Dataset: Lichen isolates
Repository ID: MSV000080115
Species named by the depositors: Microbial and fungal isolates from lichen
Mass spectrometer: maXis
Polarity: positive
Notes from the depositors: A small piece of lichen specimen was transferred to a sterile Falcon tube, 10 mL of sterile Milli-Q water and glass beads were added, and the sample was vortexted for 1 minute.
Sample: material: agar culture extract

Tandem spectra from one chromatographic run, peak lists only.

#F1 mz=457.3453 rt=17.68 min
- 457.3489:999
- 455.3141:151
- 205.2203:83
- 375.9580:83
- 455.2813:76
- 201.1124:73
- 269.2096:73
- 424.7726:70
- 454.2560:69
- 420.7458:64

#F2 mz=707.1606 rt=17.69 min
- 563.4994:999
- 705.5215:459
- 226.9566:394
- 705.4855:394
- 158.9655:377
- 564.5099:317
- 566.4886:274
- 302.2094:257
- 510.1868:244
- 705.5035:240

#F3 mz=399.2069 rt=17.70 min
- 399.2112:999
- 397.3205:49
- 376.8850:39
- 397.2819:38
- 300.1336:36
- 265.9748:35
- 295.0008:35
- 337.8991:33
- 135.1132:32
- 157.0964:32

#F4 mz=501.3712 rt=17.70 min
- 501.3735:999
- 226.9539:126
- 158.9623:106
- 399.2130:96
- 499.2926:75
- 273.1133:70
- 214.2332:63
- 263.1635:61
- 499.3667:59
- 482.4369:56

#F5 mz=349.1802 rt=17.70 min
- 349.1842:999
- 347.1633:79
- 347.2506:73
- 281.9729:72
- 289.0250:56
- 179.1817:55
- 274.6944:51
- 248.1755:49
- 268.3125:45

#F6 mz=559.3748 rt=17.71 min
- 559.3796:999
- 218.9197:112
- 158.1358:95
- 115.0722:92
- 383.3499:85
- 142.9605:82
- 424.2398:82
- 464.3535:79
- 529.3077:79
- 555.8383:77

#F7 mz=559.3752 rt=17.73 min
- 559.3792:999
- 556.2818:81
- 532.3981:70
- 149.0737:67
- 557.3275:67
- 555.8003:62
- 555.8425:58
- 513.3701:56
- 557.8245:55
- 188.2097:54

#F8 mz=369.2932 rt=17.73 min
- 369.2953:999
- 367.2800:84
- 232.9854:70
- 318.1255:62
- 265.0263:61
- 213.9243:58
- 321.8104:58
- 206.0651:56
- 256.9271:56
- 367.1316:52

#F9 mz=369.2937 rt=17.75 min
- 369.2970:999
- 161.0751:81
- 367.2760:79
- 184.8959:69
- 319.3052:69
- 341.3393:69
- 165.0578:65
- 232.9853:65
- 195.9384:59
- 343.6784:59

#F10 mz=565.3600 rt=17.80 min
- 565.3652:999
- 210.1859:175
- 562.8447:145
- 201.0479:102
- 491.2923:102
- 308.1940:90
- 200.9520:85
- 227.9520:79
- 435.3066:77
- 562.3528:76

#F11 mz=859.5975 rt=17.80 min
- 441.2941:999
- 442.2978:263
- 443.3012:102
- 419.9101:86
- 356.2263:75
- 429.2772:73
- 175.1393:69
- 315.1654:59
- 619.3914:59
- 649.3167:59

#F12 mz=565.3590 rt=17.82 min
- 565.3627:999
- 563.1290:225
- 436.2869:99
- 362.9241:98
- 294.9378:92
- 547.3608:89
- 430.9218:81
- 562.1317:75
- 538.3259:66
- 270.9666:61

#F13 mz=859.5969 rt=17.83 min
- 441.2970:999
- 442.2920:288
- 226.9463:145
- 487.4427:118
- 337.1352:114
- 405.9929:110
- 600.9792:110
- 793.5512:99
- 846.5047:97
- 449.3963:95

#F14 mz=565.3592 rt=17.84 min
- 565.3637:999
- 562.1299:364
- 563.1162:156
- 562.3474:152
- 563.1332:140
- 226.9503:135
- 362.9223:125
- 430.8949:123
- 441.3071:121
- 301.1170:120

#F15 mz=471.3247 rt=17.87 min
- 471.3282:999
- 469.3333:399
- 265.9600:197
- 201.9599:126
- 377.3405:114
- 191.1838:111
- 335.0727:105
- 354.0422:96
- 468.7895:96
- 270.9822:92

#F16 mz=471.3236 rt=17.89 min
- 471.3273:999
- 337.1343:77
- 265.9568:65
- 370.9765:64
- 228.1647:63
- 317.2986:61
- 152.9822:59
- 52.0027:56
- 175.1230:56
- 220.0102:52

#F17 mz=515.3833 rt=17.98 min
- 233.0281:999
- 417.3725:868
- 242.9253:852
- 295.1649:835
- 371.1551:803
- 411.0129:672
- 467.8212:672
- 226.9461:622
- 254.2468:622
- 273.0969:622

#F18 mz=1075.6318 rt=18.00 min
- 1075.6395:999
- 374.2118:136
- 1008.2803:119
- 431.2745:115
- 242.9512:111
- 1005.4257:97
- 217.1033:87
- 678.9089:87
- 414.2997:84
- 498.8896:82

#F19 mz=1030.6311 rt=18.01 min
- 1030.6401:999
- 265.9555:53
- 695.4159:34
- 226.9521:27
- 442.3054:26
- 958.6520:25
- 694.4173:24
- 497.1035:24
- 982.3217:24
- 482.3574:23

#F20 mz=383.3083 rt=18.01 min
- 383.3110:999
- 190.0462:64
- 148.0039:60
- 257.1758:50
- 265.9568:49
- 188.9940:48
- 381.2974:47
- 191.1426:46
- 361.0649:46
- 350.7990:42

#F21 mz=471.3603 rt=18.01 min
- 471.3628:999
- 469.3332:75
- 116.0564:51
- 468.3171:50
- 265.9654:45
- 250.2426:44
- 425.3344:44
- 381.2905:43
- 264.1422:42
- 152.1218:41

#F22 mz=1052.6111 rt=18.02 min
- 1052.6213:999
- 1035.6178:142
- 1031.6187:123
- 1034.6132:95
- 1030.6456:88
- 258.9279:86
- 333.2971:86
- 813.3113:82
- 1050.5248:81
- 567.0805:79

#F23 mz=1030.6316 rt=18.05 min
- 1030.6383:999
- 615.4834:38
- 650.4576:38
- 352.0414:37
- 355.1741:35
- 429.4985:34
- 362.9280:34
- 1006.8577:34
- 693.4031:33
- 802.4946:32

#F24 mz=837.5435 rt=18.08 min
- 837.5508:999
- 834.5102:146
- 226.9424:141
- 609.8132:135
- 554.4877:130
- 408.3156:128
- 203.0677:119
- 309.1938:117
- 447.3898:108
- 173.0882:106

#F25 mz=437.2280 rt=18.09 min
- 373.1771:999
- 435.1731:808
- 372.9195:779
- 347.9796:764
- 184.8904:661
- 97.0464:646
- 335.2609:646
- 353.1371:646
- 226.9551:632
- 336.2511:632

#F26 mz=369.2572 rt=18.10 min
- 369.2605:999
- 301.2119:168
- 303.2135:115
- 329.1715:108
- 149.0591:79
- 97.0601:74
- 305.3105:74
- 280.8775:71
- 301.1445:71
- 348.3098:71

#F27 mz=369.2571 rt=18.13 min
- 369.2607:999
- 301.2090:182
- 367.2439:82
- 243.0099:81
- 367.1741:76
- 194.2481:69
- 305.1677:65
- 193.0792:62
- 230.1231:62
- 310.2056:60

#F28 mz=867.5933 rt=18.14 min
- 867.5963:999
- 408.3030:384
- 441.2944:179
- 250.1812:177
- 455.3133:166
- 865.5985:166
- 301.2136:141
- 221.1726:126
- 865.7435:122
- 479.4233:121

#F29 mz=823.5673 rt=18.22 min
- 823.5719:999
- 250.1734:352
- 408.3109:284
- 221.1697:270
- 441.2940:220
- 266.1659:105
- 409.3011:105
- 335.1530:99
- 236.1553:97
- 442.3076:95

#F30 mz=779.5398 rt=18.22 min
- 779.5432:999
- 408.3195:64
- 372.2083:56
- 727.8607:53
- 177.1120:52
- 161.1433:50
- 680.2472:44
- 192.1097:42
- 363.1899:42
- 654.4017:42

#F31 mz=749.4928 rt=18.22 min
- 749.5011:999
- 226.9518:132
- 429.2719:110
- 217.1003:106
- 330.7151:95
- 482.3095:92
- 327.2063:87
- 371.1838:81
- 547.3441:78
- 164.0110:75

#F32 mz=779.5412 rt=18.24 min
- 779.5481:999
- 777.5198:53
- 744.4669:47
- 200.9545:39
- 353.3427:39
- 777.5648:38
- 177.0910:37
- 306.9090:37
- 372.0934:36
- 174.1395:35

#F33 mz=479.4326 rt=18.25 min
- 479.4384:999
- 461.4246:354
- 441.2937:290
- 125.1075:228
- 477.4224:142
- 421.3563:133
- 462.4253:123
- 322.3317:112
- 423.3751:111
- 321.3293:109

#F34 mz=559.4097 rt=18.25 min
- 559.4129:999
- 173.0802:163
- 557.0966:127
- 557.4332:83
- 521.2017:73
- 221.1812:72
- 557.5346:70
- 218.1105:69
- 513.4019:69
- 556.4343:68

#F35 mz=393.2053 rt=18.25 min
- 393.2091:999
- 367.1801:91
- 391.1886:91
- 377.2752:87
- 391.3101:87
- 247.7837:85
- 380.1842:84
- 385.9026:84
- 235.1597:77
- 333.3775:77

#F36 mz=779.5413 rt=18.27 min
- 779.5494:999
- 442.2964:43
- 777.5887:36
- 765.1470:34
- 545.0931:33
- 335.2772:32
- 234.1626:31
- 365.1569:28
- 757.6340:27
- 371.1649:27

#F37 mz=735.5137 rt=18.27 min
- 735.5208:999
- 733.5213:99
- 243.1529:74
- 641.9924:57
- 512.7482:51
- 732.5004:48
- 467.8166:46
- 464.1989:45
- 532.9403:45
- 520.0708:45

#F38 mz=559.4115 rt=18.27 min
- 559.4164:999
- 557.4307:145
- 211.9755:80
- 557.0856:79
- 122.0981:65
- 173.0826:65
- 478.3622:65
- 545.5161:65
- 143.9688:62
- 446.7541:61

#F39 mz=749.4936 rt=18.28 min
- 749.5003:999
- 615.4734:140
- 250.1516:121
- 345.2744:115
- 617.0644:113
- 594.9725:103
- 342.1858:101
- 715.4142:101
- 713.6904:98
- 458.2701:96

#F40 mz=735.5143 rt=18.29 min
- 735.5215:999
- 732.5154:56
- 591.5103:41
- 217.0974:35
- 733.0247:24
- 299.0618:23
- 593.3904:23
- 138.1327:22
- 302.2057:22
- 458.2899:22

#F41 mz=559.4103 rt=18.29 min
- 559.4175:999
- 557.0908:108
- 349.2650:94
- 149.0980:91
- 174.0763:89
- 129.9804:76
- 204.9921:75
- 158.9627:72
- 376.9695:72
- 428.4516:72

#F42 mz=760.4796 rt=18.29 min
- 760.4853:999
- 340.2811:202
- 339.2832:125
- 757.9918:125
- 758.6728:101
- 253.8829:93
- 373.2650:89
- 249.2393:86
- 756.7255:84
- 289.1600:78

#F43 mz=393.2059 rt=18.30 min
- 393.2092:999
- 226.9518:110
- 145.8351:97
- 391.1868:95
- 323.9274:92
- 210.1450:81
- 174.9940:79
- 122.0980:73
- 391.3214:73
- 190.9913:71

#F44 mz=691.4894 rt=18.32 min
- 691.4931:999
- 378.3000:51
- 617.0885:44
- 545.2924:42
- 384.2422:41
- 597.7424:41
- 616.7672:40
- 406.2968:39
- 524.1315:39
- 122.0958:39

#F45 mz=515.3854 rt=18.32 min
- 515.3911:999
- 513.3527:68
- 157.9104:54
- 265.0164:53
- 217.1061:51
- 359.8784:50
- 134.9558:49
- 481.8243:49
- 307.1702:48
- 375.2248:48

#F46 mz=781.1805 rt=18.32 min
- 781.1860:999
- 779.5436:498
- 441.2956:258
- 173.0746:118
- 193.1483:115
- 491.8104:115
- 223.9424:111
- 349.9422:108
- 683.6202:108
- 367.9696:106

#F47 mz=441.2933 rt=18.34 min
- 441.2988:999
- 438.2367:64
- 226.9460:62
- 439.3743:62
- 422.3601:59
- 221.1931:56
- 306.8916:50
- 421.3548:48
- 366.2501:47
- 359.3391:43

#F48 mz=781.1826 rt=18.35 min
- 781.1843:999
- 779.5338:456
- 778.5358:173
- 327.2282:148
- 474.3267:130
- 374.8976:127
- 134.9397:115
- 226.9613:115
- 365.2300:107
- 779.3714:105

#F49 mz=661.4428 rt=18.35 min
- 661.4483:999
- 615.4551:46
- 161.1283:42
- 659.5185:42
- 213.0898:40
- 361.1827:38
- 429.3919:38
- 253.1321:37
- 442.3102:37
- 658.1449:36

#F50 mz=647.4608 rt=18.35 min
- 645.4866:999
- 645.4199:845
- 217.1035:834
- 645.5258:834
- 339.2760:721
- 465.2459:608
- 641.7606:597
- 588.5380:556
- 149.0617:546
- 240.9606:515

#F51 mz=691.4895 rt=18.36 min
- 691.4948:999
- 689.5012:20
- 551.8221:14
- 455.2834:14
- 688.4945:12
- 676.6542:11
- 688.5574:11
- 552.3132:10
- 212.2101:10
- 273.0668:10

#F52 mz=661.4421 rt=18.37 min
- 661.4495:999
- 217.1090:78
- 441.2914:74
- 179.1228:65
- 173.0824:63
- 263.1307:62
- 557.5421:60
- 588.9236:60
- 616.4606:60
- 639.9207:58

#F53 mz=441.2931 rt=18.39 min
- 441.2944:999
- 195.1031:40
- 439.2836:37
- 175.1385:36
- 239.8335:33
- 339.1761:32
- 438.4070:31
- 227.1133:31
- 352.9603:31
- 428.9825:31

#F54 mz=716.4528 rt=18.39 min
- 716.4553:999
- 497.2782:165
- 498.2852:79
- 217.1062:48
- 713.5943:47
- 714.5015:47
- 144.0748:43
- 151.1168:39
- 442.2295:38
- 713.9758:38

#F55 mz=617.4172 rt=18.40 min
- 617.4218:999
- 615.4887:292
- 615.4026:76
- 201.1712:68
- 337.1412:64
- 199.8947:60
- 265.2659:60
- 238.1136:58
- 577.4306:54
- 614.4945:54

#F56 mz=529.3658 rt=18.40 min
- 529.3707:999
- 463.1996:133
- 406.7415:108
- 327.2219:106
- 331.2359:96
- 447.0180:96
- 226.0947:94
- 326.3314:90
- 424.8495:90
- 277.1202:86

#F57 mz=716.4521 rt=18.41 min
- 716.4589:999
- 497.2774:261
- 648.4715:131
- 647.4784:82
- 498.2796:70
- 650.4503:70
- 695.6727:70
- 282.0759:68
- 703.5853:63
- 706.9999:57

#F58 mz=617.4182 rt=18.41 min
- 617.4192:999
- 615.4937:121
- 173.0809:112
- 560.9825:68
- 217.1045:67
- 333.9331:62
- 614.4605:61
- 450.3659:59
- 597.4646:59
- 615.3322:59

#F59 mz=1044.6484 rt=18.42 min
- 1044.6560:999
- 707.4498:69
- 1041.9087:66
- 338.3449:64
- 222.1231:63
- 217.1148:62
- 218.1160:60
- 266.9541:60
- 934.5461:60
- 416.9568:59

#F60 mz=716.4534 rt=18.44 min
- 716.4594:999
- 497.2761:223
- 648.4773:157
- 441.2956:139
- 498.2829:124
- 226.9499:123
- 621.4905:107
- 647.4629:105
- 713.5989:102
- 429.2515:86

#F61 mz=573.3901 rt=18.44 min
- 573.3966:999
- 571.4374:110
- 569.3203:68
- 393.7302:65
- 508.1478:65
- 233.1759:64
- 570.9457:63
- 571.4716:63
- 137.0961:60
- 175.9564:58

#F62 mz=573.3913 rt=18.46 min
- 573.3953:999
- 149.0918:92
- 570.3190:75
- 420.2066:73
- 490.9720:72
- 262.8012:67
- 159.1107:64
- 163.0336:64
- 119.0862:56
- 187.1107:56

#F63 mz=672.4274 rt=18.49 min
- 672.4335:999
- 217.1008:53
- 603.4472:48
- 340.3690:32
- 604.4412:32
- 307.1597:31
- 199.1694:29
- 670.9144:27
- 529.0001:25
- 137.0680:25

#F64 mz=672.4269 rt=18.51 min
- 672.4344:999
- 669.9567:62
- 670.4538:48
- 385.2308:37
- 668.6405:36
- 430.9233:36
- 670.5144:34
- 669.7175:32
- 661.4576:31
- 669.6411:30

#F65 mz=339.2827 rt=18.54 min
- 339.2862:999
- 337.3284:51
- 199.9230:50
- 239.9389:45
- 321.2589:45
- 335.0002:45
- 49.0197:43
- 247.8964:43
- 166.9349:41
- 336.8131:41

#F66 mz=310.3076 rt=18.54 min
- 310.3091:999
- 268.2991:302
- 212.1990:46
- 269.3025:40
- 151.8815:39
- 280.1675:38
- 254.2530:38
- 142.1690:32
- 258.7840:31
- 156.1696:29

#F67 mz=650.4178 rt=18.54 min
- 650.4235:999
- 647.4495:119
- 648.4451:65
- 647.9511:50
- 339.2812:42
- 237.2151:40
- 340.3583:40
- 420.2192:40
- 344.2469:38
- 562.4882:34

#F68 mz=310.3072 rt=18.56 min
- 310.3089:999
- 268.2990:189
- 170.1881:52
- 269.2995:50
- 240.2323:43
- 170.1510:42
- 212.2019:41
- 156.1376:40
- 226.2096:35
- 141.1621:28

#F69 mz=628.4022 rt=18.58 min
- 628.4077:999
- 625.9311:97
- 626.4259:85
- 315.1118:67
- 325.1647:63
- 366.7682:63
- 374.2272:63
- 169.0555:60
- 621.0210:60
- 626.3430:59

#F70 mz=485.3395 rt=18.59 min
- 485.3423:999
- 408.3216:117
- 416.3847:113
- 442.3030:105
- 306.8531:103
- 441.2611:101
- 482.3317:101
- 252.1197:99
- 482.4554:99
- 129.0382:97

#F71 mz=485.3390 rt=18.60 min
- 485.3444:999
- 385.2419:129
- 470.2217:95
- 182.2370:87
- 443.3194:86
- 482.4343:84
- 255.7385:80
- 347.9051:80
- 368.1875:80
- 230.0448:76

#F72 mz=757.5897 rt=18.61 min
- 339.2870:999
- 441.2976:446
- 340.2891:365
- 339.3340:95
- 384.3152:85
- 442.3076:78
- 242.8705:64
- 384.3556:63
- 671.5028:63
- 341.2949:62

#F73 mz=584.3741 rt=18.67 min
- 584.3823:999
- 158.9652:149
- 331.2366:116
- 133.0849:114
- 433.8948:114
- 580.5783:114
- 145.9698:110
- 277.1473:105
- 581.9014:103
- 447.8863:99

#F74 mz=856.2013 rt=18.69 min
- 856.2032:999
- 441.2987:796
- 854.5493:409
- 129.9873:337
- 853.6368:312
- 853.5623:299
- 442.3008:282
- 853.7870:261
- 265.9604:240
- 227.7984:236

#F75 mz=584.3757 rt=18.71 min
- 584.3822:999
- 582.4131:39
- 581.9073:30
- 188.1035:14
- 578.5045:13
- 238.0223:13
- 581.3614:13
- 580.8909:12
- 550.3666:12
- 203.1018:12

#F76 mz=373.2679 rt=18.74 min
- 373.2728:999
- 305.1642:116
- 371.3039:110
- 353.2235:108
- 304.1297:107
- 371.2334:103
- 323.9317:101
- 371.1652:95
- 117.0600:86
- 331.0996:86

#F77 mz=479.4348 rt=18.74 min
- 479.4356:999
- 461.4257:373
- 422.3629:278
- 441.2933:207
- 225.1393:162
- 477.3108:142
- 421.3575:140
- 173.0724:113
- 425.2985:113
- 390.9594:111

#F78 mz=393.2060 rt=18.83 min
- 393.2084:999
- 158.9675:94
- 237.1259:74
- 216.1041:73
- 193.8431:71
- 371.1987:68
- 373.2147:65
- 390.3051:64
- 391.1887:64
- 391.2910:64

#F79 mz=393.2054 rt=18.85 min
- 393.2100:999
- 391.2350:101
- 231.9870:83
- 237.0466:76
- 298.6940:75
- 391.2644:75
- 391.1711:70
- 391.3447:65
- 325.0213:63
- 291.1470:62

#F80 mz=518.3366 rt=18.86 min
- 518.3440:999
- 515.3490:223
- 516.3517:163
- 199.1247:103
- 209.1596:103
- 487.2312:98
- 382.3061:94
- 353.8143:85
- 70.8838:80
- 242.9203:77

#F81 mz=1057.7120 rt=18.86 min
- 1057.7246:999
- 397.2858:181
- 415.2965:148
- 416.3036:115
- 97.9918:105
- 481.3925:95
- 461.4357:90
- 362.9210:88
- 452.2399:88
- 469.2341:88

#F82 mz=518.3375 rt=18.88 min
- 518.3427:999
- 516.3576:133
- 515.3658:76
- 374.2890:44
- 179.1496:36
- 382.2905:36
- 217.1063:35
- 178.1202:33
- 357.3310:33
- 406.2652:33

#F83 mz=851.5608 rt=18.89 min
- 851.5636:999
- 847.6334:215
- 159.0582:119
- 683.9958:111
- 227.0750:109
- 392.1089:105
- 650.4323:100
- 261.1653:98
- 496.3457:96
- 541.1089:96

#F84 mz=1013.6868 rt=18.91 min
- 1013.6956:999
- 920.2133:72
- 776.5583:64
- 319.2520:63
- 283.1672:60
- 729.6182:57
- 727.5230:56
- 579.5240:55
- 883.4086:53
- 985.3444:49

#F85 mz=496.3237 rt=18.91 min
- 496.3280:999
- 455.3118:282
- 457.3326:70
- 494.5668:62
- 487.3410:49
- 342.0017:48
- 177.1159:47
- 474.9337:47
- 494.5249:47
- 399.1953:45

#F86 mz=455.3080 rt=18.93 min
- 455.3133:999
- 434.0610:84
- 279.7347:71
- 173.0826:70
- 286.9511:70
- 171.0046:67
- 226.2630:64
- 421.2892:64
- 452.4094:64
- 155.1094:62

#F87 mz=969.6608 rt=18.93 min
- 969.6713:999
- 965.7133:81
- 967.8226:75
- 763.5186:73
- 297.0589:69
- 861.2650:68
- 859.0118:64
- 967.9041:63
- 799.8707:58
- 966.9384:58

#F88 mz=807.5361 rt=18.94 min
- 807.5408:999
- 803.6652:111
- 375.2832:105
- 162.9119:75
- 805.5853:75
- 496.3458:73
- 283.2544:71
- 376.2837:71
- 517.0932:71
- 124.0080:70

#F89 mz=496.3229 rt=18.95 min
- 496.3290:999
- 455.3150:53
- 494.5593:38
- 276.1512:23
- 485.8413:17
- 343.4095:14
- 456.3116:12
- 156.0504:12
- 366.2617:12
- 373.2198:12

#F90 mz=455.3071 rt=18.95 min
- 455.3127:999
- 192.0962:89
- 199.1079:83
- 424.1948:76
- 147.0879:74
- 205.2119:74
- 322.6754:74
- 413.2758:71
- 434.4635:70
- 418.3449:68

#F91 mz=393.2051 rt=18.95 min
- 393.2093:999
- 391.2476:80
- 391.2999:70
- 317.0263:60
- 337.1459:60
- 193.9766:52
- 245.0687:52
- 391.2162:52
- 279.1858:51
- 170.8798:47

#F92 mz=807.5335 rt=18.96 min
- 807.5395:999
- 375.2917:308
- 376.2858:123
- 234.2298:112
- 129.9879:105
- 181.9525:105
- 651.0872:103
- 217.1212:97
- 455.2673:88
- 463.4019:86

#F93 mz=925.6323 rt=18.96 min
- 925.6375:999
- 922.0144:428
- 923.0016:184
- 469.2803:94
- 401.9323:90
- 415.0093:87
- 406.1370:79
- 492.3278:79
- 217.1089:75
- 242.9266:75

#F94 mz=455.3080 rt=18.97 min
- 455.3122:999
- 452.2978:116
- 175.0154:80
- 371.1667:54
- 453.4121:41
- 149.0667:39
- 373.3195:39
- 155.0947:38
- 244.1318:38
- 197.0846:37

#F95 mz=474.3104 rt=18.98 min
- 474.3150:999
- 471.3306:92
- 361.6674:59
- 270.9796:53
- 463.8135:49
- 199.1473:47
- 351.1964:47
- 472.3372:47
- 307.1813:45
- 433.2241:44

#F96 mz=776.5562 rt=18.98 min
- 776.5667:999
- 441.2947:190
- 671.7771:91
- 66.9452:85
- 481.6506:85
- 173.1431:80
- 525.4138:80
- 248.1851:78
- 426.3663:78
- 774.6633:78

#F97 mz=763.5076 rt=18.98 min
- 763.5170:999
- 455.3141:99
- 217.1007:85
- 761.8866:83
- 209.0849:82
- 310.1957:82
- 492.3015:82
- 304.8138:78
- 335.1609:78
- 505.3214:75

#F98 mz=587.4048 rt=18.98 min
- 587.4105:999
- 584.3939:113
- 173.0793:107
- 199.1614:98
- 352.2813:98
- 521.9795:96
- 416.7670:94
- 501.4096:94
- 585.3560:94
- 217.1066:92

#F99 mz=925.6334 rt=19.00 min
- 925.6428:999
- 922.0138:178
- 923.1198:40
- 677.9724:37
- 770.9720:37
- 922.9899:36
- 923.8218:34
- 500.2243:34
- 472.7675:31
- 495.5833:30

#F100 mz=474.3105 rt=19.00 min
- 474.3170:999
- 471.3462:73
- 371.1664:69
- 402.2433:46
- 125.1320:42
- 351.6910:42
- 463.3201:40
- 199.1275:39
- 471.4095:39
- 471.4441:39

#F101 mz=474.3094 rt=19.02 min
- 474.3151:999
- 472.3330:163
- 471.3432:140
- 351.1985:82
- 178.0538:81
- 232.1326:78
- 216.9275:73
- 276.1609:71
- 265.9669:70
- 377.2444:70

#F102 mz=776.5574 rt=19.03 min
- 776.5635:999
- 441.2992:89
- 317.6928:87
- 597.4901:85
- 441.3465:74
- 290.2240:73
- 371.1611:69
- 669.4262:69
- 494.2063:68
- 272.0912:65

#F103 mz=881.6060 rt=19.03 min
- 881.6151:999
- 455.3129:82
- 465.3747:56
- 456.2889:54
- 271.8713:48
- 562.8236:46
- 594.5649:41
- 175.1311:38
- 145.0431:37
- 358.2270:37

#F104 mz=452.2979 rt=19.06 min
- 452.3015:999
- 450.3694:293
- 315.1508:176
- 446.8806:143
- 356.0155:138
- 417.2871:127
- 332.0308:117
- 222.1444:114
- 172.0212:112
- 310.1044:112

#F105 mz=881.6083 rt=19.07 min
- 881.6139:999
- 455.3149:71
- 777.5701:44
- 453.2892:42
- 217.1088:39
- 879.5980:39
- 879.6841:36
- 455.3637:35
- 776.5371:32
- 265.9630:31

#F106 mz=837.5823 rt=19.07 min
- 837.5854:999
- 777.7051:79
- 173.0796:76
- 818.5695:74
- 834.7802:63
- 318.7998:60
- 243.9320:59
- 776.5634:59
- 251.1310:57
- 408.3167:55

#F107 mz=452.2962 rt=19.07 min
- 452.3028:999
- 449.3731:270
- 180.8502:218
- 438.4040:202
- 141.1383:179
- 326.9934:166
- 331.2505:166
- 359.8969:166
- 315.1528:163
- 171.0016:143

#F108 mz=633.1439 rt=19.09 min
- 633.1495:999
- 631.4339:97
- 373.1033:25
- 630.4291:25
- 447.1201:24
- 289.2118:21
- 357.0630:21
- 371.1001:20
- 273.1851:19
- 448.1170:19

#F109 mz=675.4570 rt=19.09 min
- 675.4639:999
- 673.5917:86
- 113.8603:84
- 633.5420:80
- 657.6413:80
- 671.5417:72
- 613.9919:71
- 247.1664:69
- 165.0806:66
- 671.5033:65

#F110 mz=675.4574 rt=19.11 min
- 675.4642:999
- 672.4999:156
- 388.8405:103
- 614.5109:98
- 441.4650:91
- 448.3710:86
- 658.5555:84
- 330.2233:82
- 564.3403:82
- 673.9189:82

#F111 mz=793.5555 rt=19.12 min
- 793.5601:999
- 791.7242:206
- 791.5358:78
- 455.3252:67
- 75.0953:64
- 452.8029:64
- 553.3632:64
- 340.8873:63
- 372.1548:62
- 430.7787:61

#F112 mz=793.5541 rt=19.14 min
- 793.5612:999
- 791.7120:86
- 375.2888:48
- 758.9924:35
- 133.0756:34
- 324.8917:32
- 253.1888:32
- 789.5026:31
- 313.2945:29
- 380.3156:29

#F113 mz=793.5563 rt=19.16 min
- 793.5627:999
- 791.7151:37
- 615.5118:24
- 789.6180:22
- 162.1376:22
- 244.1622:22
- 265.9609:22
- 380.2378:19
- 376.2916:18
- 538.4027:18

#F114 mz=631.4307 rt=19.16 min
- 631.4385:999
- 217.1089:103
- 628.4612:87
- 629.5029:81
- 629.4497:78
- 629.4117:64
- 568.3986:58
- 135.0852:57
- 597.9269:57
- 503.1389:55

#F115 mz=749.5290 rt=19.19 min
- 749.5368:999
- 570.7308:41
- 120.9635:37
- 191.1810:33
- 319.1234:33
- 739.2774:32
- 745.6932:31
- 401.3688:31
- 364.0359:28
- 731.7313:28

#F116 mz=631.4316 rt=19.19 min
- 631.4395:999
- 551.8182:77
- 173.0774:72
- 560.4028:70
- 629.5092:69
- 581.7819:67
- 580.2084:66
- 488.3688:63
- 628.5616:63
- 629.4557:63

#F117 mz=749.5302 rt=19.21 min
- 749.5360:999
- 141.0393:22
- 469.1823:21
- 207.1237:19
- 339.2174:19
- 377.2637:19
- 698.7590:19
- 274.9517:18
- 321.9605:18
- 619.9205:18

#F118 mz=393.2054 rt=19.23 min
- 393.2110:999
- 391.2740:104
- 349.2804:101
- 298.0546:78
- 149.0204:75
- 143.0722:67
- 226.9492:64
- 173.0723:61
- 336.3132:61
- 257.9333:59
